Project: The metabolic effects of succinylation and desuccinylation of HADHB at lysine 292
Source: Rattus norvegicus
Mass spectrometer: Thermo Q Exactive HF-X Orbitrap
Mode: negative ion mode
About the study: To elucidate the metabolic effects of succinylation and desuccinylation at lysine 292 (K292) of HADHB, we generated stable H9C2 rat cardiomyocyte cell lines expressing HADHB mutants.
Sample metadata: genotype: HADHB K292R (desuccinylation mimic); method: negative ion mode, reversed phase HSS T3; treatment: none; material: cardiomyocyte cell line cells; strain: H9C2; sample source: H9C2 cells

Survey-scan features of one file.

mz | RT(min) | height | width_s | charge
418.9680 | 7.27 | 5.2e5 | 11 | -
364.9559 | 7.27 | 5.1e5 | 8 | -
417.1707 | 7.28 | 3.1e6 | 3 | -
397.2257 | 7.28 | 2.7e6 | 8 | 1
356.2813 | 7.28 | 2.5e6 | 4 | -
363.2416 | 7.28 | 1.7e6 | 11 | -
509.0188 | 7.28 | 1.6e6 | 29 | 1
381.1962 | 7.28 | 1.6e6 | 3 | -
432.8767 | 7.28 | 1.5e6 | 10 | -
461.2886 | 7.28 | 1.5e6 | 5 | -
419.1700 | 7.28 | 1.1e6 | 3 | -
430.8822 | 7.28 | 1.1e6 | 8 | -
616.1043 | 7.28 | 8.2e5 | 8 | -
363.1848 | 7.28 | 7.5e5 | 3 | -
241.1803 | 7.28 | 6.1e5 | 10 | -
323.1360 | 7.28 | 5.4e5 | 5 | -
133.0508 | 7.30 | 5.0e6 | 5 | -
130.0400 | 7.30 | 4.9e6 | 6 | -
157.0510 | 7.30 | 4.6e6 | 3 | -
92.0242 | 7.30 | 4.2e6 | 5 | -
172.0618 | 7.30 | 3.9e6 | 6 | -
90.0085 | 7.30 | 3.8e6 | 3 | -
120.0558 | 7.30 | 3.0e6 | 8 | -
118.0397 | 7.30 | 2.9e6 | 4 | -
186.0772 | 7.30 | 2.8e6 | 7 | -
147.0666 | 7.30 | 2.8e6 | 7 | -
134.0348 | 7.30 | 2.5e6 | 6 | -
132.0554 | 7.30 | 2.2e6 | 10 | -
171.0666 | 7.30 | 2.1e6 | 7 | -
122.0352 | 7.30 | 2.1e6 | 6 | -
163.0614 | 7.30 | 1.9e6 | 7 | -
109.0395 | 7.30 | 1.9e6 | 6 | -
135.0300 | 7.30 | 1.8e6 | 3 | -
93.0082 | 7.30 | 1.7e6 | 7 | -
184.0621 | 7.30 | 1.1e6 | 8 | -
161.0449 | 7.30 | 1.0e6 | 7 | -
400.2507 | 7.30 | 8.8e5 | 3 | -
96.0081 | 7.30 | 6.8e5 | 8 | -
670.1755 | 7.30 | 6.6e5 | 4 | -
114.0551 | 7.30 | 6.4e5 | 8 | -
237.0903 | 7.30 | 6.1e5 | 11 | -
723.1075 | 7.30 | 5.1e5 | 7 | -
311.2947 | 7.31 | 3.2e6 | 5 | 1
313.2381 | 7.31 | 3.1e6 | 5 | -
345.2086 | 7.31 | 2.0e6 | 17 | 1
596.5232 | 7.31 | 1.4e6 | 8 | -
536.5049 | 7.31 | 9.1e5 | 8 | -
669.1731 | 7.31 | 8.7e5 | 5 | -
298.0473 | 7.31 | 5.6e5 | 11 | -
448.0620 | 7.32 | 4.0e6 | 8 | -
277.1816 | 7.32 | 1.8e6 | 5 | 1
371.2368 | 7.32 | 1.8e6 | 5 | 1
410.9345 | 7.32 | 1.2e6 | 8 | -
420.9643 | 7.32 | 9.0e5 | 7 | -
422.9594 | 7.32 | 7.4e5 | 14 | -
414.9292 | 7.32 | 7.0e5 | 7 | -
434.9797 | 7.32 | 6.7e5 | 6 | -
408.9384 | 7.32 | 6.4e5 | 5 | -
369.1416 | 7.33 | 3.2e6 | 4 | 1
449.0621 | 7.33 | 3.0e6 | 8 | -
147.0838 | 7.33 | 2.1e6 | 4 | -
507.0825 | 7.33 | 1.6e6 | 5 | 1
339.2892 | 7.33 | 1.5e6 | 4 | -
226.0068 | 7.33 | 1.2e6 | 8 | -
412.9316 | 7.33 | 1.0e6 | 12 | -
450.0591 | 7.33 | 9.1e5 | 8 | -
387.2757 | 7.33 | 8.1e5 | 4 | -
443.2468 | 7.33 | 7.1e5 | 5 | -
227.0043 | 7.33 | 5.7e5 | 8 | -
277.2164 | 7.35 | 4.3e6 | 5 | 1
251.2006 | 7.35 | 3.5e6 | 5 | 1
312.2533 | 7.35 | 2.2e6 | 5 | -
441.2520 | 7.35 | 8.3e5 | 7 | -
556.3765 | 7.35 | 7.9e5 | 3 | -
575.4854 | 7.35 | 7.2e5 | 3 | -
337.1496 | 7.35 | 5.4e5 | 6 | -
601.0449 | 7.35 | 5.3e5 | 6 | -
437.0537 | 7.35 | 5.1e5 | 9 | -
314.2153 | 7.36 | 5.1e6 | 13 | 1
130.0401 | 7.36 | 2.6e6 | 6 | -
157.0510 | 7.36 | 2.0e6 | 6 | -
171.0667 | 7.36 | 1.5e6 | 3 | -
507.0287 | 7.36 | 6.9e5 | 8 | -
497.0898 | 7.37 | 3.6e6 | 3 | -
149.0086 | 7.37 | 2.6e6 | 5 | -
499.0883 | 7.37 | 2.2e6 | 3 | -
225.0615 | 7.37 | 1.8e6 | 3 | -
166.0395 | 7.37 | 1.1e6 | 4 | -
167.0368 | 7.37 | 9.5e5 | 3 | -
171.1016 | 7.37 | 7.8e5 | 8 | -
382.2964 | 7.37 | 7.6e5 | 5 | -
241.2164 | 7.38 | 4.2e6 | 4 | -
285.2429 | 7.38 | 3.3e6 | 4 | -
463.3071 | 7.38 | 2.8e6 | 4 | -
358.2970 | 7.38 | 2.6e6 | 3 | -
766.5358 | 7.38 | 8.6e5 | 16 | -
334.2499 | 7.40 | 4.1e6 | 4 | 1
439.2604 | 7.40 | 3.1e6 | 4 | 1
526.0529 | 7.40 | 1.0e6 | 8 | -
413.2914 | 7.40 | 9.9e5 | 3 | -
302.0164 | 7.40 | 7.9e5 | 16 | -
527.0464 | 7.40 | 7.5e5 | 15 | -
443.2983 | 7.40 | 6.8e5 | 4 | -
505.3101 | 7.41 | 3.1e6 | 3 | 1
353.1732 | 7.41 | 2.2e6 | 6 | 1
335.1902 | 7.41 | 2.0e6 | 12 | 1
448.2733 | 7.41 | 1.2e6 | 6 | -
333.2102 | 7.41 | 1.2e6 | 14 | -
480.3097 | 7.41 | 8.3e5 | 11 | -
392.9883 | 7.41 | 8.0e5 | 8 | -
391.2468 | 7.41 | 7.6e5 | 5 | -
446.8932 | 7.41 | 7.3e5 | 11 | -
460.9106 | 7.41 | 6.2e5 | 8 | -
721.4924 | 7.41 | 5.1e5 | 5 | -
337.2052 | 7.42 | 6.9e6 | 6 | 1
335.1701 | 7.42 | 4.3e6 | 6 | 1
465.3043 | 7.42 | 2.6e6 | 17 | 1
307.1949 | 7.42 | 1.9e6 | 7 | -
459.4337 | 7.42 | 1.6e6 | 4 | -
615.0994 | 7.42 | 1.5e6 | 17 | 1
289.2353 | 7.42 | 1.5e6 | 5 | -
338.2706 | 7.42 | 1.3e6 | 4 | -
457.4209 | 7.42 | 1.2e6 | 3 | -
426.9479 | 7.42 | 1.2e6 | 7 | -
771.5231 | 7.42 | 9.5e5 | 18 | -
367.1775 | 7.42 | 8.4e5 | 11 | -
633.0525 | 7.42 | 7.6e5 | 17 | -
790.5361 | 7.42 | 7.5e5 | 3 | -
675.0631 | 7.42 | 7.4e5 | 14 | -
390.9892 | 7.42 | 7.3e5 | 7 | -
465.0825 | 7.42 | 6.9e5 | 7 | -
428.9443 | 7.42 | 6.3e5 | 8 | -
342.2672 | 7.42 | 5.5e5 | 8 | -
432.2787 | 7.42 | 5.3e5 | 5 | -
378.2136 | 7.43 | 5.6e6 | 9 | 1
301.0161 | 7.43 | 3.0e6 | 17 | -
525.0516 | 7.43 | 2.8e6 | 14 | -
281.2107 | 7.43 | 2.1e6 | 4 | -
375.0334 | 7.43 | 1.8e6 | 20 | 1
526.0484 | 7.43 | 1.2e6 | 13 | -
653.3010 | 7.43 | 1.1e6 | 16 | -
349.2053 | 7.43 | 9.6e5 | 7 | -
433.2142 | 7.43 | 9.5e5 | 11 | -
326.2707 | 7.43 | 9.0e5 | 4 | -
361.2052 | 7.43 | 7.0e5 | 10 | -
586.0200 | 7.43 | 6.8e5 | 15 | -
287.2231 | 7.43 | 6.7e5 | 5 | -
444.8974 | 7.43 | 6.7e5 | 14 | -
80.9643 | 7.43 | 6.6e5 | 6 | -
437.2455 | 7.43 | 6.4e5 | 4 | -
458.9153 | 7.43 | 5.3e5 | 14 | -
351.1649 | 7.45 | 5.8e6 | 7 | 1
438.9685 | 7.45 | 5.5e6 | 13 | 1
436.9711 | 7.45 | 2.6e6 | 13 | -
489.2766 | 7.45 | 1.1e6 | 31 | 1
465.9856 | 7.45 | 1.0e6 | 11 | -
599.2475 | 7.45 | 9.0e5 | 7 | -
424.9525 | 7.45 | 8.9e5 | 11 | -
415.0339 | 7.45 | 8.8e5 | 12 | -
136.8617 | 7.45 | 8.7e5 | 17 | -
448.9952 | 7.45 | 8.4e5 | 11 | -
467.9811 | 7.45 | 8.0e5 | 12 | -
633.2073 | 7.45 | 8.0e5 | 5 | -
607.4871 | 7.45 | 5.0e5 | 5 | -
379.3136 | 7.46 | 5.1e6 | 5 | -
648.1075 | 7.46 | 1.1e6 | 6 | -
280.8135 | 7.46 | 9.8e5 | 4 | -
255.1967 | 7.46 | 8.5e5 | 11 | -
278.8164 | 7.46 | 6.9e5 | 3 | -
450.9928 | 7.46 | 5.8e5 | 14 | -
463.0113 | 7.47 | 3.2e6 | 11 | -
465.0072 | 7.47 | 2.4e6 | 11 | -
360.2676 | 7.47 | 2.4e6 | 4 | 1
461.0129 | 7.47 | 1.7e6 | 11 | -
384.3110 | 7.47 | 1.6e6 | 5 | -
309.2430 | 7.47 | 1.3e6 | 6 | -
409.1729 | 7.47 | 1.2e6 | 4 | -
427.1819 | 7.47 | 1.2e6 | 3 | -
463.1590 | 7.47 | 8.7e5 | 3 | -
650.1038 | 7.47 | 6.5e5 | 5 | 1
279.0911 | 7.47 | 5.6e5 | 8 | -
597.2428 | 7.47 | 5.5e5 | 7 | -
385.2524 | 7.48 | 2.2e6 | 9 | 1
367.2301 | 7.48 | 1.0e6 | 5 | -
357.0124 | 7.48 | 8.4e5 | 20 | -
297.2797 | 7.48 | 5.7e5 | 4 | -
427.0523 | 7.50 | 3.8e6 | 10 | 1
313.0790 | 7.50 | 3.8e6 | 6 | -
381.1959 | 7.50 | 1.4e6 | 3 | -
363.1844 | 7.50 | 1.4e6 | 4 | -
378.1781 | 7.50 | 1.1e6 | 9 | -
371.0652 | 7.50 | 9.4e5 | 13 | -
250.1440 | 7.50 | 8.1e5 | 9 | -
75.8072 | 7.50 | 6.3e5 | 3 | -
394.2264 | 7.50 | 5.8e5 | 6 | -
561.2343 | 7.50 | 5.4e5 | 31 | -
358.2426 | 7.51 | 4.1e6 | 5 | 1
297.0471 | 7.51 | 4.1e6 | 8 | 1
381.2321 | 7.51 | 2.2e6 | 9 | -
647.1080 | 7.51 | 2.0e6 | 7 | -
